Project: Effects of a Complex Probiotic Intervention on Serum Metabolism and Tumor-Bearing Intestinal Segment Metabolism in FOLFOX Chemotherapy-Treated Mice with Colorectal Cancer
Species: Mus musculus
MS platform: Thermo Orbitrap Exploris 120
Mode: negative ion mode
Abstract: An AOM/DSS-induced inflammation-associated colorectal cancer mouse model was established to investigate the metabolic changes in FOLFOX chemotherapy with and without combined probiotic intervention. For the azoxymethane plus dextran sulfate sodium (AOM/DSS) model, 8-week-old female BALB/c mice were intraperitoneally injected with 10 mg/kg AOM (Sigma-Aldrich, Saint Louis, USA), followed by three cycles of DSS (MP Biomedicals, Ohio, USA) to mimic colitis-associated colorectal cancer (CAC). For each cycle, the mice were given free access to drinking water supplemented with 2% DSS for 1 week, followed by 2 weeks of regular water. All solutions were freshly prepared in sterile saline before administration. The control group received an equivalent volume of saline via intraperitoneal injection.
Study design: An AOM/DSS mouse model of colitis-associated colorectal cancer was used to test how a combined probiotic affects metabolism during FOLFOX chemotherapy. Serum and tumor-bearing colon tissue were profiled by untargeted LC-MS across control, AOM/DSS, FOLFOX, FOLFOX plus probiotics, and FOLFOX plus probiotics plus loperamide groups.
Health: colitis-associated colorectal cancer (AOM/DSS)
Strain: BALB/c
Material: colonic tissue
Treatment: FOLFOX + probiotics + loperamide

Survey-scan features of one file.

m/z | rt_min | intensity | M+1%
148.007 | 1.75 | 5.1e5 | -
155.020 | 1.75 | 4.1e5 | -
455.176 | 1.75 | 4.0e5 | -
95.025 | 1.75 | 3.2e5 | -
709.503 | 1.75 | 1.4e5 | -
733.547 | 1.76 | 7.5e5 | 44
578.300 | 1.76 | 6.1e5 | 30
564.365 | 1.76 | 4.4e5 | 39
604.322 | 1.76 | 2.5e5 | -
641.355 | 1.76 | 2.2e5 | -
199.001 | 1.76 | 1.6e5 | -
119.016 | 1.76 | 1.5e5 | -
567.340 | 1.76 | 1.5e5 | -
209.066 | 1.76 | 1.4e5 | -
124.040 | 1.76 | 1.3e5 | -
490.328 | 1.78 | 1.6e6 | 28
277.064 | 1.78 | 1.3e6 | -
605.319 | 1.78 | 9.3e5 | 38
386.074 | 1.78 | 7.8e5 | 15
666.469 | 1.78 | 7.3e5 | 37
199.087 | 1.78 | 6.2e5 | -
159.066 | 1.78 | 5.6e5 | -
869.553 | 1.78 | 4.5e5 | -
183.027 | 1.78 | 3.9e5 | -
905.515 | 1.78 | 3.8e5 | -
478.328 | 1.78 | 3.3e5 | -
492.309 | 1.78 | 3.2e5 | -
669.444 | 1.78 | 2.5e5 | -
219.977 | 1.78 | 2.2e5 | -
364.123 | 1.78 | 1.9e5 | -
642.424 | 1.78 | 1.7e5 | -
558.311 | 1.78 | 1.7e5 | -
420.124 | 1.78 | 1.6e5 | -
154.947 | 1.78 | 1.3e5 | -
488.313 | 1.79 | 1.3e6 | 31
528.308 | 1.79 | 1.1e6 | 27
556.316 | 1.79 | 7.4e5 | -
541.324 | 1.79 | 6.6e5 | 30
526.294 | 1.79 | 6.5e5 | -
563.248 | 1.79 | 5.5e5 | -
546.315 | 1.79 | 4.7e5 | -
423.154 | 1.79 | 4.2e5 | -
664.453 | 1.79 | 4.1e5 | 42
727.412 | 1.79 | 3.9e5 | 36
549.290 | 1.79 | 3.7e5 | -
907.530 | 1.79 | 3.7e5 | 55
476.312 | 1.79 | 3.4e5 | -
867.537 | 1.79 | 2.8e5 | -
622.368 | 1.79 | 2.5e5 | -
562.291 | 1.79 | 2.2e5 | -
565.265 | 1.79 | 1.9e5 | -
485.090 | 1.79 | 1.8e5 | -
540.326 | 1.79 | 1.7e5 | -
189.112 | 1.79 | 1.6e5 | -
506.324 | 1.79 | 1.5e5 | -
455.113 | 1.79 | 1.5e5 | -
187.040 | 1.79 | 1.4e5 | -
725.396 | 1.80 | 8.3e5 | 39
392.118 | 1.80 | 7.5e5 | -
909.546 | 1.80 | 7.1e5 | 48
554.301 | 1.80 | 7.1e5 | -
527.311 | 1.80 | 5.3e5 | -
656.338 | 1.80 | 4.5e5 | -
486.297 | 1.80 | 4.1e5 | -
466.292 | 1.80 | 3.9e5 | -
520.256 | 1.80 | 3.4e5 | -
584.338 | 1.80 | 3.2e5 | -
641.412 | 1.80 | 2.6e5 | -
365.232 | 1.80 | 2.6e5 | -
582.339 | 1.80 | 2.5e5 | -
179.032 | 1.80 | 2.4e5 | -
457.138 | 1.80 | 2.4e5 | -
367.098 | 1.80 | 2.3e5 | -
118.040 | 1.80 | 2.3e5 | -
652.453 | 1.80 | 2.1e5 | -
164.056 | 1.80 | 1.4e5 | -
925.601 | 1.81 | 1.2e6 | 56
638.437 | 1.81 | 1.1e6 | 38
544.300 | 1.81 | 1.0e6 | 32
654.323 | 1.81 | 9.1e5 | 37
927.616 | 1.81 | 8.3e5 | 55
525.293 | 1.81 | 7.5e5 | -
547.274 | 1.81 | 7.2e5 | 31
560.273 | 1.81 | 6.7e5 | 27
111.947 | 1.81 | 5.5e5 | -
983.642 | 1.81 | 4.7e5 | 49
98.395 | 1.81 | 4.1e5 | -
580.323 | 1.81 | 3.6e5 | -
103.039 | 1.81 | 3.5e5 | -
345.227 | 1.81 | 3.2e5 | -
104.034 | 1.81 | 3.1e5 | -
639.398 | 1.81 | 2.5e5 | -
536.229 | 1.81 | 2.1e5 | -
86.024 | 1.81 | 2.1e5 | -
226.082 | 1.81 | 2.1e5 | -
941.635 | 1.81 | 2.1e5 | -
255.046 | 1.81 | 1.6e5 | -
640.344 | 1.81 | 1.6e5 | -
562.222 | 1.81 | 1.6e5 | -
488.089 | 1.81 | 1.6e5 | -
114.056 | 1.81 | 1.5e5 | -
277.216 | 1.81 | 1.3e5 | -
881.515 | 1.82 | 1.6e6 | 53
247.111 | 1.82 | 1.3e6 | -
581.319 | 1.82 | 1.2e6 | 26
636.422 | 1.82 | 1.0e6 | 32
190.017 | 1.82 | 6.7e5 | -
109.040 | 1.82 | 5.6e5 | -
180.999 | 1.82 | 5.1e5 | -
981.628 | 1.82 | 5.0e5 | 66
243.134 | 1.82 | 4.8e5 | -
977.586 | 1.82 | 4.7e5 | -
871.528 | 1.82 | 3.7e5 | -
923.585 | 1.82 | 3.2e5 | -
596.285 | 1.82 | 3.1e5 | -
963.579 | 1.82 | 2.9e5 | -
83.025 | 1.82 | 2.6e5 | -
99.021 | 1.82 | 2.5e5 | -
620.351 | 1.82 | 2.4e5 | -
227.201 | 1.82 | 2.3e5 | -
148.040 | 1.82 | 2.2e5 | -
913.575 | 1.82 | 2.0e5 | -
213.087 | 1.82 | 1.9e5 | -
408.222 | 1.82 | 1.8e5 | -
112.003 | 1.82 | 1.6e5 | -
248.033 | 1.82 | 1.6e5 | -
532.298 | 1.82 | 1.5e5 | -
504.307 | 1.82 | 1.5e5 | -
356.170 | 1.82 | 1.5e5 | -
518.284 | 1.83 | 8.1e5 | 23
499.277 | 1.83 | 7.8e5 | -
448.281 | 1.83 | 5.5e5 | -
537.232 | 1.83 | 4.2e5 | -
534.258 | 1.83 | 4.1e5 | -
502.290 | 1.83 | 3.5e5 | -
855.499 | 1.83 | 3.3e5 | 53
955.611 | 1.83 | 3.2e5 | -
931.611 | 1.83 | 3.2e5 | -
564.401 | 1.83 | 2.6e5 | -
517.281 | 1.83 | 2.5e5 | -
613.381 | 1.83 | 2.4e5 | -
555.304 | 1.83 | 2.1e5 | -
349.098 | 1.83 | 1.3e5 | -
873.571 | 1.84 | 1.3e6 | 45
616.345 | 1.84 | 1.3e6 | 32
666.315 | 1.84 | 9.3e5 | -
670.356 | 1.84 | 9.2e5 | 34
144.030 | 1.84 | 8.6e5 | -
652.311 | 1.84 | 7.3e5 | -
610.405 | 1.84 | 7.3e5 | 35
233.029 | 1.84 | 7.1e5 | -
521.259 | 1.84 | 6.0e5 | -
636.312 | 1.84 | 4.5e5 | -
562.385 | 1.84 | 4.0e5 | -
259.154 | 1.84 | 3.2e5 | -
897.571 | 1.84 | 3.1e5 | -
308.000 | 1.84 | 3.0e5 | -
951.570 | 1.84 | 2.9e5 | -
421.192 | 1.84 | 2.8e5 | -
832.507 | 1.84 | 2.3e5 | -
494.240 | 1.84 | 2.1e5 | -
458.265 | 1.84 | 1.8e5 | -
358.197 | 1.84 | 1.7e5 | -
277.050 | 1.84 | 1.6e5 | -
641.088 | 1.84 | 1.5e5 | -
101.028 | 1.84 | 1.5e5 | -
413.289 | 1.84 | 1.3e5 | -
210.016 | 1.85 | 1.2e6 | -
610.296 | 1.85 | 9.2e5 | 30
321.049 | 1.85 | 8.9e5 | -
224.067 | 1.85 | 8.7e5 | -
699.382 | 1.85 | 8.1e5 | -
626.269 | 1.85 | 7.0e5 | -
985.658 | 1.85 | 5.8e5 | 57
838.557 | 1.85 | 5.0e5 | 51
560.369 | 1.85 | 3.0e5 | -
1037.645 | 1.85 | 2.9e5 | -
360.092 | 1.85 | 2.4e5 | -
84.009 | 1.85 | 2.3e5 | -
215.018 | 1.85 | 2.0e5 | -
179.037 | 1.85 | 1.9e5 | -
219.174 | 1.85 | 1.7e5 | -
395.032 | 1.85 | 1.4e5 | -
79.957 | 1.86 | 1.4e6 | -
449.129 | 1.86 | 1.3e6 | 19
700.404 | 1.86 | 1.2e6 | 39
434.266 | 1.86 | 1.0e6 | -
628.308 | 1.86 | 9.8e5 | 40
275.008 | 1.86 | 9.4e5 | -
957.628 | 1.86 | 6.4e5 | 58
159.029 | 1.86 | 5.7e5 | -
698.388 | 1.86 | 4.8e5 | -
688.403 | 1.86 | 4.3e5 | -
777.574 | 1.86 | 4.1e5 | -
309.014 | 1.86 | 3.7e5 | -
293.036 | 1.86 | 3.1e5 | -
72.993 | 1.86 | 2.8e5 | -
737.382 | 1.86 | 2.8e5 | -
251.976 | 1.86 | 2.8e5 | -
119.034 | 1.86 | 2.7e5 | -
853.590 | 1.86 | 2.6e5 | -
180.077 | 1.86 | 2.4e5 | -
126.030 | 1.86 | 2.3e5 | -
350.057 | 1.86 | 2.2e5 | -
272.070 | 1.86 | 2.2e5 | -
594.375 | 1.86 | 2.0e5 | -
174.022 | 1.86 | 2.0e5 | -
118.014 | 1.86 | 1.8e5 | -
127.014 | 1.86 | 1.7e5 | -
335.065 | 1.86 | 1.6e5 | -
194.045 | 1.86 | 1.6e5 | -
237.007 | 1.86 | 1.3e5 | -
534.354 | 1.87 | 1.5e6 | 33
250.950 | 1.87 | 1.3e6 | -
606.375 | 1.87 | 9.3e5 | 42
422.266 | 1.87 | 8.9e5 | -
414.125 | 1.87 | 8.4e5 | -
686.387 | 1.87 | 7.8e5 | -
556.317 | 1.87 | 7.7e5 | -
261.090 | 1.87 | 7.5e5 | -
788.541 | 1.87 | 7.4e5 | 49
624.385 | 1.87 | 6.9e5 | 37
74.932 | 1.87 | 6.3e5 | -
786.526 | 1.87 | 5.8e5 | -
660.372 | 1.87 | 5.7e5 | -
250.057 | 1.87 | 5.7e5 | -
664.378 | 1.87 | 5.4e5 | 37
621.386 | 1.87 | 5.4e5 | -
158.082 | 1.87 | 4.8e5 | -
536.370 | 1.87 | 4.6e5 | -
236.041 | 1.87 | 4.5e5 | -
177.040 | 1.87 | 4.5e5 | -
171.040 | 1.87 | 3.9e5 | -
680.352 | 1.87 | 3.8e5 | -
779.588 | 1.87 | 3.7e5 | -
756.390 | 1.87 | 3.6e5 | -
587.356 | 1.87 | 3.5e5 | -
628.398 | 1.87 | 2.9e5 | -
574.298 | 1.87 | 2.9e5 | -
626.396 | 1.87 | 2.9e5 | -
241.046 | 1.87 | 2.3e5 | -
1108.717 | 1.87 | 2.2e5 | -
255.067 | 1.87 | 2.2e5 | -
169.061 | 1.87 | 2.0e5 | -
508.339 | 1.89 | 9.3e5 | 24
1105.737 | 1.89 | 5.6e5 | -
177.990 | 1.89 | 4.1e5 | -
532.338 | 1.89 | 3.0e5 | -
560.284 | 1.89 | 2.6e5 | -
619.370 | 1.89 | 2.3e5 | -
193.001 | 1.89 | 2.0e5 | -
530.323 | 1.89 | 2.0e5 | -
568.360 | 1.90 | 1.5e6 | 28
369.226 | 1.90 | 1.3e6 | 26
408.250 | 1.90 | 9.2e5 | -
241.057 | 1.90 | 7.8e5 | -
441.087 | 1.90 | 7.2e5 | -
263.039 | 1.90 | 6.8e5 | -
658.356 | 1.90 | 6.4e5 | -
349.075 | 1.90 | 5.4e5 | -
704.361 | 1.90 | 4.8e5 | -
457.061 | 1.90 | 4.2e5 | -
352.123 | 1.91 | 1.2e6 | -
1058.512 | 1.91 | 9.1e5 | -
281.050 | 1.91 | 8.4e5 | -
432.222 | 1.91 | 7.0e5 | 35
1056.498 | 1.91 | 6.6e5 | -
247.012 | 1.91 | 6.1e5 | -
280.066 | 1.91 | 6.1e5 | -
786.403 | 1.91 | 5.6e5 | 61
774.402 | 1.91 | 5.1e5 | 30
851.415 | 1.91 | 5.1e5 | -
687.184 | 1.91 | 5.1e5 | -
914.436 | 1.91 | 4.6e5 | 48
566.344 | 1.91 | 2.8e5 | -
366.103 | 1.91 | 2.7e5 | -
239.076 | 1.91 | 2.5e5 | -
223.038 | 1.91 | 1.9e5 | -
188.056 | 1.91 | 1.9e5 | -
504.307 | 1.92 | 9.9e5 | 24
303.049 | 1.92 | 9.0e5 | -
598.369 | 1.92 | 8.9e5 | -
573.106 | 1.92 | 6.7e5 | -
235.108 | 1.92 | 6.7e5 | -
571.129 | 1.92 | 6.4e5 | -
557.134 | 1.92 | 6.1e5 | 34
798.379 | 1.92 | 6.0e5 | -
494.323 | 1.92 | 4.5e5 | -
1093.480 | 1.92 | 4.1e5 | 51
396.121 | 1.92 | 3.3e5 | -
596.356 | 1.92 | 3.3e5 | -
300.191 | 1.92 | 2.2e5 | -
890.391 | 1.92 | 2.1e5 | -
363.187 | 1.92 | 1.8e5 | -
825.398 | 1.93 | 1.5e6 | 46
1016.465 | 1.93 | 1.3e6 | 44
1079.685 | 1.93 | 1.2e6 | 62
743.407 | 1.93 | 5.1e5 | 38
1049.677 | 1.93 | 3.9e5 | -
492.307 | 1.93 | 3.4e5 | -
84.712 | 1.93 | 3.3e5 | -
800.377 | 1.93 | 2.3e5 | -
293.149 | 1.93 | 2.1e5 | -
396.063 | 1.93 | 2.0e5 | -
530.299 | 1.94 | 1.0e6 | 31
672.333 | 1.94 | 7.4e5 | 36
696.368 | 1.94 | 6.6e5 | -
874.416 | 1.94 | 4.6e5 | -
760.387 | 1.94 | 3.7e5 | 47
593.355 | 1.94 | 3.2e5 | -
494.359 | 1.94 | 2.7e5 | -
83.155 | 1.94 | 2.6e5 | -
282.082 | 1.94 | 2.5e5 | -
502.292 | 1.94 | 2.3e5 | -
669.334 | 1.94 | 2.2e5 | -
204.047 | 1.94 | 1.9e5 | -
217.011 | 1.95 | 1.5e6 | -
566.380 | 1.95 | 1.3e6 | 44
959.605 | 1.95 | 1.3e6 | 50
453.164 | 1.95 | 1.2e6 | -
390.168 | 1.95 | 1.0e6 | -
1014.451 | 1.95 | 9.8e5 | 46
961.621 | 1.95 | 9.4e5 | -
221.011 | 1.95 | 8.2e5 | -
115.021 | 1.95 | 6.3e5 | -
592.321 | 1.95 | 5.6e5 | -
189.055 | 1.95 | 5.3e5 | -
307.033 | 1.95 | 5.2e5 | -
670.317 | 1.95 | 4.4e5 | -
599.150 | 1.95 | 3.9e5 | -
741.391 | 1.95 | 3.9e5 | -
555.303 | 1.95 | 3.0e5 | -
712.341 | 1.95 | 2.9e5 | -
417.150 | 1.95 | 2.8e5 | -
492.344 | 1.95 | 2.6e5 | -
768.354 | 1.95 | 2.6e5 | -
352.088 | 1.95 | 1.6e5 | -
114.025 | 1.95 | 1.4e5 | -
395.059 | 1.96 | 1.1e6 | -
540.328 | 1.96 | 8.0e5 | 33
273.127 | 1.96 | 7.6e5 | -
570.339 | 1.96 | 7.3e5 | -
744.356 | 1.96 | 6.7e5 | -
291.056 | 1.96 | 6.4e5 | -
590.305 | 1.96 | 6.2e5 | 28
543.303 | 1.96 | 6.2e5 | -
947.606 | 1.96 | 5.4e5 | -
541.287 | 1.96 | 5.1e5 | -
331.071 | 1.96 | 5.0e5 | -
563.269 | 1.96 | 4.9e5 | -
762.366 | 1.96 | 4.4e5 | 41
606.279 | 1.96 | 3.9e5 | -
608.295 | 1.96 | 3.7e5 | -
734.371 | 1.96 | 3.7e5 | -
305.046 | 1.96 | 2.6e5 | -
469.104 | 1.96 | 2.0e5 | -
84.009 | 1.96 | 1.9e5 | -
350.057 | 1.96 | 1.5e5 | -
325.183 | 1.96 | 1.4e5 | -
236.104 | 1.96 | 1.3e5 | -
604.309 | 1.97 | 1.0e6 | -
145.050 | 1.97 | 9.5e5 | -
931.574 | 1.97 | 7.4e5 | -
293.113 | 1.97 | 6.9e5 | -
988.436 | 1.97 | 6.1e5 | 59
187.049 | 1.97 | 5.5e5 | -
241.092 | 1.97 | 4.3e5 | -
438.124 | 1.97 | 4.2e5 | -
203.067 | 1.97 | 4.1e5 | -
261.054 | 1.97 | 3.7e5 | -
144.066 | 1.97 | 2.8e5 | -
579.243 | 1.97 | 2.2e5 | -
254.032 | 1.97 | 1.5e5 | -
171.027 | 1.98 | 1.3e6 | -
526.313 | 1.98 | 9.9e5 | -
905.560 | 1.98 | 9.8e5 | 54
515.271 | 1.98 | 8.1e5 | -
564.290 | 1.98 | 7.3e5 | 40
234.037 | 1.98 | 6.2e5 | -
178.054 | 1.98 | 5.8e5 | -
187.001 | 1.98 | 5.4e5 | -
543.339 | 1.98 | 5.4e5 | -
580.264 | 1.98 | 4.9e5 | 45
644.302 | 1.98 | 4.3e5 | -
917.596 | 1.98 | 4.2e5 | -
527.309 | 1.98 | 4.1e5 | -
742.338 | 1.98 | 3.9e5 | -
295.129 | 1.98 | 3.8e5 | -
210.037 | 1.98 | 3.3e5 | -
734.408 | 1.98 | 2.9e5 | -
353.054 | 1.98 | 2.2e5 | -
616.345 | 1.98 | 2.2e5 | -
133.031 | 1.98 | 2.0e5 | -
197.056 | 1.98 | 1.3e5 | -
537.254 | 1.99 | 1.0e6 | 19
732.392 | 1.99 | 9.2e5 | 36
146.060 | 1.99 | 7.2e5 | -
392.032 | 1.99 | 6.8e5 | 15
553.227 | 1.99 | 6.2e5 | -
129.019 | 1.99 | 4.2e5 | -
